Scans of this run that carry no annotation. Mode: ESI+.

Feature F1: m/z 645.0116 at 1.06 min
125.031 17
276.935 18
383.828 16
431.845 21
468.802 17
539.640 15
554.864 15
571.621 19
641.515 58
645.016 100

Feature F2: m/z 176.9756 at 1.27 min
84.957 40
88.955 62
119.049 100
135.945 91
150.015 82
151.062 51
155.974 51
160.074 55
175.030 44

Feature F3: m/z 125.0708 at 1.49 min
84.958 100
86.900 5
102.967 14
125.069 6

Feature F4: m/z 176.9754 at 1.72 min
116.003 63
116.930 61
119.049 100
126.926 39
134.937 59
135.935 46

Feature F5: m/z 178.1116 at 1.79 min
84.960 15
91.057 20
119.047 100
123.120 13
128.947 13
149.012 16
150.014 15
154.945 14
159.967 24
161.011 18

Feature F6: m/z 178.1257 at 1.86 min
91.053 2
92.056 2
98.982 2
114.945 2
119.050 12
158.966 2
159.947 2
161.059 2
171.034 2
178.123 100

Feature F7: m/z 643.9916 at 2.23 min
228.967 58
293.947 57
440.540 68
476.995 58
492.860 57
540.041 55
544.922 66
602.059 55
640.986 100
642.006 66

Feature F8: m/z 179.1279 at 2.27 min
81.066 17
83.988 15
92.057 26
119.049 100
133.990 13
142.971 20
155.973 13
161.087 20

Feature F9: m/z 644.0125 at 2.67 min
238.909 10
244.846 8
244.963 8
266.982 8
341.959 9
459.162 7
613.436 8
631.000 12
641.499 11
644.011 100

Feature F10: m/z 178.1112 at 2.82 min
74.927 59
91.050 97
118.031 100
119.047 76
135.922 93
140.998 93

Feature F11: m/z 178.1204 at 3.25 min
97.986 5
119.050 12
148.080 6
149.007 5
155.974 4
160.002 4
162.062 4
178.123 100

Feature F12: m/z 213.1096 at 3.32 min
131.932 8
135.117 8
140.996 6
148.941 9
162.025 14
179.021 7
191.020 6
195.125 17
201.100 9
213.112 100

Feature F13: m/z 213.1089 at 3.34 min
111.083 8
133.084 7
143.998 5
149.943 11
152.014 6
160.995 7
169.928 4
178.045 5
188.924 5
213.108 100

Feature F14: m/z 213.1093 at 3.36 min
84.957 8
127.031 11
131.928 7
143.966 6
166.129 8
192.106 12
197.035 7
202.874 11
209.250 7
213.109 100

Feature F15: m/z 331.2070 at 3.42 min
136.136 6
168.067 6
211.171 5
226.961 5
242.046 6
279.018 4
302.914 5
329.162 5
329.189 11
331.210 100

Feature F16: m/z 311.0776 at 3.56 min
92.046 9
108.023 11
126.067 7
156.008 13
156.074 27
174.056 7
205.930 7
236.058 7
297.923 9
311.079 100

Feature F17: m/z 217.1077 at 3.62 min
75.034 16
97.096 9
141.969 7
160.020 8
172.010 6
177.016 9
194.984 15
212.952 6
212.992 9
217.107 100

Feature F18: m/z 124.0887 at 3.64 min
80.050 13
105.032 5
124.087 100

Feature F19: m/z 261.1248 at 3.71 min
117.073 53
132.063 77
145.077 90
215.038 97
216.126 80
217.101 100
236.052 87
241.005 80
251.136 87
253.945 80

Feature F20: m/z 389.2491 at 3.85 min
147.077 3
175.146 4
176.137 6
177.116 6
218.982 3
249.101 3
359.019 3
387.147 3
387.233 25
389.252 100

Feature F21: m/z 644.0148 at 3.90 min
237.211 8
251.895 9
333.977 10
337.194 10
340.878 8
386.796 9
597.064 15
620.017 9
621.943 11
644.006 100

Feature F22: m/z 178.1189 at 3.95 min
81.948 8
118.085 6
119.049 16
153.936 4
154.939 5
154.965 5
167.025 5
168.023 6
175.855 4
178.122 100

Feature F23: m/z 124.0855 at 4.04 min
83.065 7
98.936 7
105.046 9
113.965 5
124.086 100

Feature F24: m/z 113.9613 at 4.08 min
90.948 24
113.963 100

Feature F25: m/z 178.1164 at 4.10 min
91.052 29
118.085 27
119.050 100
121.120 26
132.019 31
154.940 21
155.974 26
171.041 38

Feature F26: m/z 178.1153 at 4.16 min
77.044 17
91.051 47
119.048 100
131.001 21
137.920 23
149.004 15
159.006 19
163.965 25
167.952 22

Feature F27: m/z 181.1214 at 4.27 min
93.069 7
115.973 8
135.121 9
136.125 9
141.960 8
146.103 5
159.970 16
163.111 14
177.015 8
181.124 100

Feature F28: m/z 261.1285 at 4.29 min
155.021 6
195.016 6
201.093 9
202.120 6
227.044 10
229.137 7
236.985 7
261.133 100

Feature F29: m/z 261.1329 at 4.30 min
82.944 11
139.037 8
148.898 10
160.024 5
211.132 11
242.181 10
248.952 6
256.880 8
261.132 100

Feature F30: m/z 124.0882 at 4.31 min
83.055 5
95.061 7
113.038 8
124.085 100

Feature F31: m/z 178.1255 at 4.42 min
79.021 5
91.054 19
115.975 6
116.003 12
119.045 19
152.000 5
153.934 7
154.935 7
167.086 8
178.122 100

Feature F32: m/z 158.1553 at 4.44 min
90.946 5
102.093 10
104.932 6
106.990 8
115.962 10
128.950 5
134.988 5
135.945 8
154.030 8
158.153 100

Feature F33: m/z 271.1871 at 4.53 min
134.962 8
159.017 10
218.944 6
231.999 10
236.234 6
236.971 7
250.006 9
253.182 6
254.243 8
271.189 100

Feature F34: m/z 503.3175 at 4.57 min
255.086 9
265.039 10
381.137 7
439.024 6
460.980 8
469.826 6
483.248 7
488.038 10
493.201 8
503.321 100

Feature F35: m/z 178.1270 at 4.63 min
114.947 22
116.005 19
119.048 100
154.941 14
158.959 19
159.011 21
161.204 16
162.981 31
163.051 10
165.086 14

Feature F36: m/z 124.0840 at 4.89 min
79.054 8
83.057 10
84.046 7
99.949 8
124.087 100

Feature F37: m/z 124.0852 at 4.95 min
80.056 6
124.087 100

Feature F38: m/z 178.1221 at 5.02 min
91.055 6
119.047 19
132.001 8
142.923 7
156.977 8
168.051 6
172.954 4
178.124 100

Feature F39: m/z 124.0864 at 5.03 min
84.043 4
124.087 100

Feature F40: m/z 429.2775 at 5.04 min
125.998 11
268.900 6
281.067 5
310.103 10
324.328 8
329.043 10
405.896 8
418.689 6
427.011 5
429.281 100

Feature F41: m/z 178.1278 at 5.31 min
91.054 51
119.049 100
121.098 60
125.964 58
130.994 60
153.088 51
159.112 37

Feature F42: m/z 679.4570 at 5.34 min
118.096 4
124.133 6
126.103 5
133.023 4
192.945 4
250.952 4
421.719 5
649.030 4
677.047 4
679.461 100

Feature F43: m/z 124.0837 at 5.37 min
83.060 11
97.932 3
113.964 3
117.958 3
124.086 100

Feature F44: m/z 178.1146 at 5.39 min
91.054 49
116.973 19
119.049 100
134.923 32
163.022 28

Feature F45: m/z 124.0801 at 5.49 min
123.092 7
124.038 14
124.086 100
124.115 3

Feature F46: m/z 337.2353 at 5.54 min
125.022 7
149.094 5
165.045 6
183.065 7
188.936 6
254.874 7
291.191 5
323.235 5
335.166 12
337.233 100

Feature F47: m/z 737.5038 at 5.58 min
203.013 5
233.113 3
271.161 4
425.253 4
597.984 4
632.027 4
637.647 7
670.914 4
735.022 4
737.509 100

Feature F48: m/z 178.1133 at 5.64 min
114.957 38
119.047 100
120.054 28
134.027 42
137.068 29

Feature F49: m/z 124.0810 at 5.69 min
107.057 100

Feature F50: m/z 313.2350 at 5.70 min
85.063 8
100.048 6
141.128 14
169.159 7
234.236 10
267.157 8
267.236 9
269.145 9
279.234 8
313.234 100

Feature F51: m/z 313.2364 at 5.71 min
83.021 10
109.101 8
168.038 10
171.077 7
205.021 9
231.208 7
244.947 8
270.144 7
296.057 8
313.233 100

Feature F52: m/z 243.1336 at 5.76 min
85.106 12
145.080 11
158.985 12
173.992 12
175.046 14
177.014 12
204.951 16
208.160 12
209.154 13
243.134 100

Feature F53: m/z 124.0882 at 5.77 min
123.089 10
123.121 3
124.040 12
124.086 100

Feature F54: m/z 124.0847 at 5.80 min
83.059 3
90.946 2
107.059 4
124.087 100

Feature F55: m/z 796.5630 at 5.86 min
89.065 97
168.039 100
354.959 89
491.033 71
513.127 66
559.441 71
656.350 71
729.045 86
753.079 69
780.868 80

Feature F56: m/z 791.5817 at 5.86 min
99.080 59
117.085 82
157.028 97
434.248 82
483.104 47
506.983 76
589.144 100
605.013 53
723.862 85

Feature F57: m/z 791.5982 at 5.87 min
117.092 100
175.133 82
185.091 56
387.061 60
412.053 70
449.822 66
585.955 56
655.208 60
689.884 58
706.011 68

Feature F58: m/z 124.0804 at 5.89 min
84.044 100
113.960 67
121.946 74

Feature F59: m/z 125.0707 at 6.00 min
84.961 13
102.972 11
125.074 100

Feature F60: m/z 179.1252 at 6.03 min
111.969 14
119.048 100
120.048 12
158.039 23
161.088 14
179.126 55

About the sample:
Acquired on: maXis
Study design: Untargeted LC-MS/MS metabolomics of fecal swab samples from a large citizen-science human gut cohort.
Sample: run type: blank
Project: AmericanGut3K dataset
Tags: Fecal
